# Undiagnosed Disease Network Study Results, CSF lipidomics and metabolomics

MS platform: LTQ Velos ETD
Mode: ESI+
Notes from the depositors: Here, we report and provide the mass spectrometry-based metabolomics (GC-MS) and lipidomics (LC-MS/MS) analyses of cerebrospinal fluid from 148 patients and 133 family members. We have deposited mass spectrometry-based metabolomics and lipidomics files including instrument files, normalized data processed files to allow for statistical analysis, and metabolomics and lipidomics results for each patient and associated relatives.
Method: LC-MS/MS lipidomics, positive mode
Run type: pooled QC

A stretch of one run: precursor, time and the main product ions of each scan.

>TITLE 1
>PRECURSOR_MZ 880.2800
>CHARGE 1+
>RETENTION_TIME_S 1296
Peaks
#1 831.1804 <999>
#2 830.3253 <144>
#3 237.0447 <111>
#4 238.0638 <34>
#5 609.1941 <29>
#6 239.0396 <27>
#7 535.0684 <11>
#8 608.1604 <11>
#9 829.0541 <11>
#10 311.0679 <11>

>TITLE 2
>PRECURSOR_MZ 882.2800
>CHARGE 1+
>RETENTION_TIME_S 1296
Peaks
#1 237.0795 <999>
#2 239.0764 <548>
#3 238.0802 <435>
#4 240.0770 <110>
#5 163.0606 <51>
#6 311.0984 <48>
#7 313.0954 <46>
#8 312.0987 <40>
#9 223.0641 <33>
#10 241.0717 <33>
#11 207.0694 <25>
#12 165.0570 <15>
#13 314.0977 <15>
#14 225.0533 <15>
#15 224.0645 <14>
#16 281.0493 <13>
#17 283.0503 <13>
#18 209.0654 <11>
#19 208.0681 <10>

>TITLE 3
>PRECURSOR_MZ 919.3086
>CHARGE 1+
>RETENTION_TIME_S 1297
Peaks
#1 831.0588 <999>
#2 833.9684 <483>
#3 834.8368 <299>
#4 757.1289 <260>
#5 900.6520 <222>
#6 829.6016 <119>
#7 309.3286 <119>
#8 743.3463 <115>
#9 858.6075 <109>
#10 877.8712 <101>
#11 635.5391 <84>
#12 901.3594 <83>
#13 819.7828 <76>
#14 866.7310 <76>
#15 859.7555 <75>
#16 798.4053 <74>
#17 861.5867 <67>
#18 875.9413 <59>
#19 855.4901 <59>
#20 789.6434 <55>
#21 883.8758 <54>
#22 733.4516 <54>
#23 831.7650 <54>
#24 221.0279 <52>
#25 222.1707 <49>
#26 784.5428 <48>
#27 694.7894 <45>
#28 860.6807 <45>

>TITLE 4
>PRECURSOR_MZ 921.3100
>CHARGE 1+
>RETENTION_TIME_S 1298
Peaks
#1 833.2150 <999>
#2 905.0001 <569>
#3 493.4812 <429>
#4 886.4813 <325>
#5 860.5173 <290>
#6 885.8281 <255>
#7 903.8110 <248>
#8 624.1793 <239>
#9 803.4341 <148>
#10 858.0182 <138>
#11 723.4384 <94>
#12 698.0707 <82>
#13 863.9210 <80>
#14 759.1622 <74>
#15 578.2250 <67>
#16 862.4343 <42>

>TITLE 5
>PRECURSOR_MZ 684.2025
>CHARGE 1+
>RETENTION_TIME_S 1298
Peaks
#1 341.0191 <999>
#2 355.0714 <571>
#3 359.0296 <489>
#4 221.0853 <471>
#5 429.0902 <330>
#6 149.0454 <262>
#7 342.0193 <261>
#8 225.0438 <222>
#9 281.0521 <196>
#10 356.0720 <161>
#11 400.9863 <150>
#12 285.0106 <139>
#13 360.0299 <127>
#14 147.0663 <126>
#15 207.0332 <126>
#16 430.0912 <121>
#17 267.0001 <115>
#18 239.0957 <95>
#19 299.0628 <92>
#20 222.0857 <66>
#21 223.0645 <63>
#22 475.0053 <57>
#23 401.9865 <47>
#24 282.0525 <43>
#25 295.1042 <33>
#26 418.9967 <31>
#27 226.0439 <30>
#28 415.0383 <28>

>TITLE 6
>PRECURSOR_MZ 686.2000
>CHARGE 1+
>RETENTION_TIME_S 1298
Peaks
#1 343.0167 <999>
#2 341.0189 <903>
#3 221.0851 <604>
#4 357.0689 <604>
#5 342.0190 <542>
#6 355.0711 <508>
#7 361.0272 <501>
#8 431.0882 <470>
#9 359.0294 <458>
#10 149.0453 <382>
#11 356.0717 <304>
#12 225.0437 <298>
#13 360.0297 <256>
#14 223.0809 <227>
#15 429.0896 <214>
#16 281.0518 <208>
#17 147.0661 <194>
#18 402.9838 <190>
#19 430.0907 <173>
#20 207.0329 <168>
#21 222.0855 <165>
#22 285.0103 <142>
#23 239.0954 <124>
#24 283.0492 <122>
#25 266.9999 <121>
#26 400.9856 <104>
#27 477.0031 <102>
#28 227.0401 <101>

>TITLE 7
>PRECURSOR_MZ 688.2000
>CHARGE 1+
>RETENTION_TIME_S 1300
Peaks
#1 431.1078 <999>
#2 433.0739 <828>
#3 432.0975 <609>
#4 430.1302 <281>
#5 357.0926 <217>
#6 429.0979 <163>
#7 343.0468 <138>
#8 359.1144 <104>
#9 358.0735 <96>
#10 356.0979 <86>
#11 344.0486 <72>
#12 345.0513 <63>
#13 355.0671 <60>
#14 342.0450 <54>
#15 341.0654 <42>
#16 671.1263 <40>
#17 447.2055 <35>
#18 449.2029 <26>
#19 283.0656 <24>
#20 223.1454 <24>
#21 221.1192 <20>
#22 222.1013 <20>
#23 448.0807 <19>
#24 655.2231 <18>
#25 361.0873 <15>
#26 360.1346 <13>
#27 269.0554 <12>
#28 296.1514 <12>

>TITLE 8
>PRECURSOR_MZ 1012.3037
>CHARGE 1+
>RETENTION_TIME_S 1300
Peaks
#1 355.0701 <999>
#2 237.0796 <796>
#3 341.0174 <642>
#4 281.0517 <499>
#5 356.0713 <452>
#6 285.0104 <335>
#7 359.0285 <288>
#8 342.0181 <285>
#9 266.9976 <279>
#10 299.0633 <235>
#11 238.0803 <202>
#12 149.0448 <185>
#13 360.0295 <172>
#14 282.0534 <156>
#15 223.0624 <114>
#16 207.0332 <98>
#17 286.0075 <94>
#18 429.0955 <84>
#19 163.9698 <77>
#20 141.1069 <70>
#21 278.2358 <69>
#22 307.6906 <69>
#23 200.8469 <68>
#24 649.4379 <67>
#25 855.5829 <66>
#26 408.2897 <65>
#27 365.9706 <64>
#28 152.0412 <61>

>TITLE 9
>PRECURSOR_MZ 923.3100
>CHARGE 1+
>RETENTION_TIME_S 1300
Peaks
#1 838.6986 <999>
#2 887.6785 <809>
#3 535.1950 <537>
#4 802.4939 <489>
#5 862.6989 <484>
#6 886.0464 <476>
#7 905.7988 <471>
#8 880.2562 <465>
#9 553.6336 <345>
#10 759.1161 <312>
#11 820.1207 <268>
#12 885.0321 <265>
#13 907.3249 <262>
#14 606.4525 <246>
#15 297.1831 <222>
#16 830.0936 <199>
#17 333.3141 <192>
#18 773.5642 <172>
#19 746.6256 <168>
#20 835.3763 <133>
#21 485.4695 <124>
#22 866.2147 <117>
#23 507.5164 <112>
#24 807.7001 <106>
#25 475.0455 <98>
#26 837.6370 <96>
#27 864.8316 <72>
#28 812.8953 <68>

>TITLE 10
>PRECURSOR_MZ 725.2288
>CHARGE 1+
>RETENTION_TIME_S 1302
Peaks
#1 681.7064 <999>
#2 682.5247 <432>
#3 311.3854 <232>
#4 547.2808 <206>
#5 608.8182 <189>
#6 561.4670 <169>
#7 600.8286 <159>
#8 667.0266 <128>
#9 667.9541 <128>
#10 339.1591 <127>
#11 605.9076 <123>
#12 693.5947 <112>
#13 711.6914 <111>
#14 386.2601 <110>
#15 708.6965 <107>
#16 691.5074 <96>
#17 175.1702 <90>
#18 264.2957 <85>
#19 544.5705 <82>
#20 451.3178 <72>
#21 485.3843 <70>
#22 581.5101 <69>
#23 283.1100 <60>
#24 642.5974 <59>
#25 399.0972 <58>
#26 164.0203 <57>
#27 601.5436 <57>
#28 562.6843 <53>

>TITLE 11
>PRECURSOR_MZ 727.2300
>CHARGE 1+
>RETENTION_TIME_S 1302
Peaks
#1 710.6883 <999>
#2 709.7794 <348>
#3 669.0688 <246>
#4 708.8964 <229>
#5 614.9890 <207>
#6 667.2886 <182>
#7 246.0799 <132>
#8 691.5045 <117>
#9 683.5282 <76>
#10 698.5255 <66>
#11 641.5392 <64>
#12 629.6480 <44>

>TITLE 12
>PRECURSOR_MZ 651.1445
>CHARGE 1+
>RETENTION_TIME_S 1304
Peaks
#1 355.0735 <999>
#2 221.1115 <969>
#3 489.0395 <928>
#4 429.2302 <671>
#5 563.1401 <516>
#6 593.0532 <365>
#7 569.0640 <337>
#8 566.1050 <334>
#9 415.1064 <253>
#10 295.0825 <242>
#11 267.1593 <221>
#12 590.9620 <202>
#13 588.2023 <201>
#14 281.0710 <199>
#15 608.3637 <181>
#16 547.1732 <156>
#17 519.1494 <131>
#18 474.8617 <121>
#19 191.0075 <118>
#20 633.9355 <118>
#21 619.4550 <116>
#22 366.4332 <106>
#23 633.0818 <106>
#24 368.9756 <102>
#25 356.3466 <95>
#26 642.5157 <95>
#27 615.1998 <89>
#28 508.1597 <88>

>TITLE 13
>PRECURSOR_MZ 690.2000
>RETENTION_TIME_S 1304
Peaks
#1 433.0527 <999>
#2 434.0991 <523>
#3 432.0924 <512>
#4 435.0631 <489>
#5 431.0885 <405>
#6 359.1396 <175>
#7 357.0447 <145>
#8 344.9949 <129>
#9 358.2171 <113>
#10 343.0051 <98>
#11 344.0962 <87>
#12 430.1186 <74>
#13 360.1462 <62>
#14 361.0956 <50>
#15 673.0626 <47>
#16 346.0624 <39>
#17 347.0982 <34>
#18 356.1197 <33>
#19 657.2184 <33>
#20 429.1044 <28>
#21 221.1430 <27>
#22 449.1704 <26>
#23 299.1562 <24>
#24 269.0169 <21>
#25 342.0751 <18>
#26 223.1927 <18>
#27 448.2990 <17>
#28 285.0917 <16>

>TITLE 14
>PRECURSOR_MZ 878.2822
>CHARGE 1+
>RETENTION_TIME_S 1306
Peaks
#1 829.1857 <999>
#2 237.0321 <165>
#3 828.5569 <135>
#4 607.2338 <38>
#5 311.0492 <25>
#6 533.1060 <21>
#7 827.3757 <20>
#8 371.1406 <16>
#9 355.0110 <13>
#10 207.0267 <12>

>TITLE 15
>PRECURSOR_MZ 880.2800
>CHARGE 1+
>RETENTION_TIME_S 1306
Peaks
#1 237.0795 <999>
#2 238.0802 <266>
#3 239.0762 <229>
#4 163.0603 <50>
#5 311.0988 <46>
#6 223.0641 <29>
#7 207.0687 <24>
#8 313.0945 <17>
#9 312.0997 <15>
#10 207.0321 <12>

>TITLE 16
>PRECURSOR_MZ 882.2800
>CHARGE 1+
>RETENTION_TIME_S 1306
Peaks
#1 237.0795 <999>
#2 239.0761 <589>
#3 238.0801 <443>
#4 240.0770 <117>
#5 163.0604 <48>
#6 311.0991 <45>
#7 313.0948 <39>
#8 223.0644 <36>
#9 241.0738 <29>
#10 312.1014 <27>
#11 207.0666 <23>
#12 225.0597 <18>
#13 357.0660 <17>
#14 209.0655 <16>
#15 221.0879 <15>
#16 829.6423 <12>
#17 771.8137 <12>
#18 123.1064 <12>
#19 100.9132 <12>
#20 226.0475 <11>
#21 359.8707 <11>
#22 149.0463 <11>
#23 224.9944 <11>
#24 282.3014 <11>
#25 139.1431 <10>

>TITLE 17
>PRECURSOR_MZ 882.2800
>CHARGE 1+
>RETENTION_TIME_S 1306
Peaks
#1 833.2488 <999>
#2 832.4442 <142>
#3 237.0513 <65>
#4 239.0564 <53>
#5 831.3990 <39>
#6 238.0551 <37>
#7 311.2419 <15>
#8 611.1425 <14>
#9 610.2421 <11>
#10 609.2071 <10>

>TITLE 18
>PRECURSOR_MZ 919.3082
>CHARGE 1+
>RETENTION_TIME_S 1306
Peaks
#1 860.6252 <999>
#2 861.6768 <645>
#3 834.6640 <440>
#4 859.4949 <134>
#5 831.1393 <116>
#6 868.6176 <80>
#7 833.7452 <67>
#8 869.6714 <38>
#9 890.0555 <37>
#10 883.4481 <34>
#11 482.3524 <28>
#12 299.2242 <28>
#13 863.4714 <27>
#14 775.5923 <24>
#15 701.4808 <22>
#16 801.6454 <20>
#17 469.4840 <19>
#18 688.3456 <18>
#19 796.6970 <17>
#20 899.7516 <17>
#21 910.4515 <16>
#22 805.8773 <16>
#23 700.4758 <16>
#24 852.5420 <16>
#25 386.9811 <15>
#26 857.2177 <15>
#27 292.2106 <13>
#28 708.4319 <13>

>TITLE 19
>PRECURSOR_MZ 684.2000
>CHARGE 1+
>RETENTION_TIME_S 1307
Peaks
#1 341.0184 <999>
#2 355.0707 <574>
#3 359.0291 <498>
#4 221.0848 <430>
#5 429.0892 <333>
#6 149.0452 <212>
#7 225.0434 <188>
#8 281.0515 <181>
#9 400.9854 <145>
#10 285.0101 <124>
#11 207.0328 <119>
#12 266.9995 <101>
#13 147.0658 <101>
#14 239.0954 <88>
#15 299.0622 <85>
#16 475.0042 <63>
#17 223.0638 <50>
#18 295.1037 <29>
#19 418.9953 <28>
#20 324.9874 <27>
#21 415.0375 <26>
#22 209.0118 <17>
#23 489.0567 <16>
#24 167.0553 <14>
#25 342.9991 <11>

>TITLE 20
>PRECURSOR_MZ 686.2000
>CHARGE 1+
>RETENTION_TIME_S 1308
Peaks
#1 343.0161 <999>
#2 341.0180 <811>
#3 221.0846 <560>
#4 357.0681 <553>
#5 342.0188 <479>
#6 355.0707 <472>
#7 361.0266 <465>
#8 359.0290 <402>
#9 431.0881 <386>
#10 149.0451 <368>
#11 225.0436 <298>
#12 360.0294 <281>
#13 356.0710 <232>
#14 402.9833 <204>
#15 281.0513 <203>
#16 147.0661 <185>
#17 207.0327 <185>
#18 223.0795 <182>
#19 429.0902 <176>
#20 285.0104 <165>
#21 222.0852 <145>
#22 283.0489 <137>
#23 266.9998 <121>
#24 239.0949 <115>
#25 299.0618 <111>
#26 430.0909 <103>
#27 282.0523 <103>
#28 151.0421 <80>

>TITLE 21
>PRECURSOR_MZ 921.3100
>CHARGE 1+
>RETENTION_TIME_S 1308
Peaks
#1 860.6605 <999>
#2 835.5943 <911>
#3 861.7339 <896>
#4 836.6984 <485>
#5 862.7280 <466>
#6 863.5536 <388>
#7 833.0437 <233>
#8 869.5669 <200>
#9 903.1986 <195>
#10 882.7859 <192>
#11 554.3580 <185>
#12 784.7789 <169>
#13 881.6006 <151>
#14 636.2941 <122>
#15 637.2454 <119>
#16 871.5432 <117>
#17 782.3633 <110>
#18 843.5694 <104>
#19 311.2030 <104>
#20 785.6417 <98>
#21 903.9439 <89>
#22 821.5488 <85>
#23 870.7364 <76>
#24 763.3439 <74>
#25 800.7336 <67>
#26 787.4655 <65>
#27 689.4898 <65>
#28 893.7238 <64>

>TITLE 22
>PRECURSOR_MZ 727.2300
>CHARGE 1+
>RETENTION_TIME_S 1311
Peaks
#1 602.6082 <999>
#2 603.5661 <194>
#3 710.7829 <167>
#4 580.6664 <108>
#5 709.8240 <68>
#6 601.5949 <46>
#7 481.5660 <41>
#8 683.6062 <36>
#9 669.1704 <32>
#10 667.3511 <32>
#11 643.7000 <31>
#12 685.8495 <27>
#13 400.8708 <26>
#14 628.6976 <24>
#15 708.6868 <22>
#16 311.3008 <22>
#17 698.5021 <21>
#18 579.5406 <18>
#19 684.5882 <18>
#20 509.5828 <17>
#21 670.6122 <17>
#22 581.8718 <17>
#23 666.6654 <15>
#24 697.5129 <14>
#25 718.9253 <13>
#26 454.4348 <13>
#27 673.0832 <13>
#28 452.6520 <13>

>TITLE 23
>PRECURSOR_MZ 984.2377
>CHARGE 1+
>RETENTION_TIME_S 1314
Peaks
#1 355.0706 <999>
#2 341.0184 <463>
#3 281.0514 <460>
#4 357.0683 <453>
#5 356.0716 <353>
#6 285.0102 <299>
#7 299.0616 <271>
#8 266.9993 <257>
#9 359.0276 <217>
#10 223.0637 <207>
#11 342.0173 <200>
#12 343.0179 <193>
#13 282.0516 <161>
#14 149.0452 <156>
#15 283.0486 <124>
#16 429.0891 <101>
#17 360.0294 <99>
#18 225.0448 <94>
#19 361.0270 <94>
#20 287.0056 <91>
#21 207.0329 <70>
#22 286.0112 <64>
#23 300.0612 <61>
#24 147.0660 <53>
#25 268.9978 <51>
#26 268.0025 <50>
#27 431.0926 <46>
#28 237.0819 <43>

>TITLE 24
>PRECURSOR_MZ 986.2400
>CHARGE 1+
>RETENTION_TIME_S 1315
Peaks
#1 879.1023 <999>
#2 951.0958 <696>
#3 935.1661 <652>
#4 870.6066 <650>
#5 371.0675 <628>
#6 373.0906 <488>
#7 868.6062 <452>
#8 968.8275 <424>
#9 356.1516 <410>
#10 447.2053 <406>
#11 374.1955 <378>
#12 357.0671 <365>
#13 927.5919 <360>
#14 282.9175 <350>
#15 372.1569 <317>
#16 878.2459 <307>
#17 445.2245 <294>
#18 810.6483 <282>
#19 281.0695 <279>
#20 967.6827 <268>
#21 266.9683 <255>
#22 359.0984 <252>
#23 430.1641 <249>
#24 355.1594 <243>
#25 862.9999 <232>
#26 297.0396 <226>
#27 926.4380 <218>
#28 449.1487 <202>

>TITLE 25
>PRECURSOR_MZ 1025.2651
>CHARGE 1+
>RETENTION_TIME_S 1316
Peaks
#1 810.7264 <999>
#2 964.6194 <601>
#3 940.5557 <457>
#4 1007.9158 <398>
#5 811.6506 <387>
#6 311.3887 <364>
#7 937.0826 <354>
#8 771.5038 <354>
#9 965.7230 <352>
#10 942.6640 <339>
#11 967.6669 <331>
#12 939.7183 <293>
#13 1009.1883 <278>
#14 784.8176 <261>
#15 966.6588 <250>
#16 375.3083 <248>
#17 812.7569 <242>
#18 923.7381 <227>
#19 781.5090 <219>
#20 989.5972 <218>
#21 868.6786 <211>
#22 938.0352 <209>
#23 876.1346 <204>
#24 988.7511 <200>
#25 974.6804 <186>
#26 842.4254 <185>
#27 869.6870 <182>
#28 782.6770 <180>

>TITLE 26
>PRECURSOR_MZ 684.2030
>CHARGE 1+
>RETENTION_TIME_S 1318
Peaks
#1 341.0185 <999>
#2 355.0707 <560>
#3 359.0292 <483>
#4 221.0848 <389>
#5 429.0893 <346>
#6 149.0452 <213>
#7 225.0434 <188>
#8 281.0516 <183>
#9 400.9855 <147>
#10 285.0102 <120>
#11 207.0328 <112>
#12 266.9995 <104>
#13 147.0660 <104>
#14 239.0955 <82>
#15 299.0624 <74>
#16 475.0047 <64>
#17 223.0641 <56>
#18 415.0370 <31>
#19 295.1032 <30>
#20 418.9958 <28>
#21 167.0559 <22>
#22 324.9863 <21>
#23 489.0554 <17>
#24 326.9658 <13>
#25 209.0123 <11>
#26 342.9966 <11>

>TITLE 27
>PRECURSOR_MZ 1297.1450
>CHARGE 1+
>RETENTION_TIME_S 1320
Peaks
#1 1262.9526 <999>
#2 1249.0098 <286>
#3 1175.0104 <166>
#4 1264.9639 <146>
#5 1281.0275 <38>
#6 1263.8002 <34>
#7 1161.0132 <25>
#8 1208.0481 <24>
#9 1191.0623 <24>
#10 1261.6954 <23>
#11 1280.3563 <18>
#12 1174.2153 <18>

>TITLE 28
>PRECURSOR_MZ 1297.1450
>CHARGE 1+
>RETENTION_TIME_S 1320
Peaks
#1 1262.0033 <999>
#2 1247.9866 <227>
#3 1174.0963 <155>
#4 1264.0580 <139>
#5 1280.0636 <36>
#6 1173.3373 <26>
#7 1262.7799 <22>
#8 1190.2566 <20>
#9 1207.0236 <19>
#10 1159.6975 <18>
#11 1279.0829 <10>

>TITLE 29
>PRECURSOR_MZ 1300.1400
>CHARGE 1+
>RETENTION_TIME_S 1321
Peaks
#1 1265.0398 <999>
#2 1250.9763 <257>
#3 1264.4166 <192>
#4 1176.9595 <170>
#5 1266.9908 <142>
#6 1282.8706 <54>
#7 1266.2776 <50>
#8 1176.0201 <35>
#9 1193.0470 <22>
#10 1263.4115 <21>
#11 1249.9281 <19>
#12 1210.0205 <16>
#13 1088.9963 <16>
#14 1162.9170 <13>
#15 1174.9175 <12>

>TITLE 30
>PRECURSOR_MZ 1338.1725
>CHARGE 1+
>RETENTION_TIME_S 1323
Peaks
#1 1251.0099 <999>
#2 1321.5890 <809>
#3 1278.8942 <696>
#4 1196.6708 <532>
#5 1176.6887 <482>
#6 1254.9487 <480>
#7 1223.5425 <476>
#8 1323.2264 <412>
#9 811.7036 <410>
#10 609.0416 <324>
#11 543.5807 <302>
#12 1263.3168 <299>
#13 1254.0634 <289>
#14 1280.6263 <287>
#15 1236.3492 <282>
#16 1248.2777 <252>
#17 1070.7384 <226>
#18 810.6801 <221>
#19 808.8270 <201>
#20 656.4919 <201>
#21 973.8983 <196>
#22 1315.1119 <189>
#23 1142.1893 <179>
#24 1116.4907 <177>
#25 926.3547 <153>
#26 1249.3673 <147>
#27 1221.6906 <145>
#28 1279.5378 <145>
